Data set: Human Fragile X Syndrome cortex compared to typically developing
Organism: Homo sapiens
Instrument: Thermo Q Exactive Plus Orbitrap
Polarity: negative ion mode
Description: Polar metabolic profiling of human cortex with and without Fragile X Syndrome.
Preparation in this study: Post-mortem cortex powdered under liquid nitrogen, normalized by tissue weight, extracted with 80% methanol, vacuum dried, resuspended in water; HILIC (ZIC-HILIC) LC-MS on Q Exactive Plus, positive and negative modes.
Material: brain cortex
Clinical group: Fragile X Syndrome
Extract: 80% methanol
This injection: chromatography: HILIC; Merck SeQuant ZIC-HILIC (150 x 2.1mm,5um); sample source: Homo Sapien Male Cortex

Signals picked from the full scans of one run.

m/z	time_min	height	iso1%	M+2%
91.028	4.77	1.6e5	-	-
148.051	4.77	1.4e5	-	-
420.109	4.77	1.4e5	-	-
216.087	4.77	1.2e5	-	-
112.039	4.77	1.0e5	-	-
157.051	4.77	1.0e5	-	-
133.051	4.77	8.3e4	-	-
110.035	4.77	7.3e4	-	-
82.040	4.77	7.0e4	-	-
81.044	4.77	6.4e4	-	-
111.056	4.77	4.6e4	-	-
168.013	4.77	4.6e4	-	-
433.105	4.77	4.0e4	-	-
86.023	4.77	3.7e4	-	-
281.019	4.78	2.9e4	-	-
410.146	4.80	4.8e4	-	-
139.006	4.80	4.6e4	-	-
204.064	4.80	4.5e4	-	-
165.068	4.80	3.9e4	-	-
94.029	4.80	3.3e4	-	-
170.064	4.80	3.1e4	-	-
151.039	4.80	2.9e4	-	-
265.044	4.80	2.0e5	15	-
392.078	4.80	4.3e4	13	-
452.105	4.80	3.7e4	21	-
190.017	4.82	2.3e5	-	-
430.123	4.82	7.7e4	26	25
454.150	4.82	6.1e4	-	-
509.114	4.82	5.6e4	-	-
144.029	4.82	5.3e4	-	-
351.133	4.82	4.6e4	25	-
461.189	4.82	4.6e4	-	-
180.066	4.82	3.6e4	-	-
132.056	4.85	2.6e5	-	-
90.008	4.85	2.0e5	-	-
148.047	4.85	7.3e4	-	-
136.051	4.85	6.6e4	-	-
132.867	4.85	6.0e4	-	-
232.925	4.85	4.2e4	-	-
90.970	4.85	4.1e4	-	-
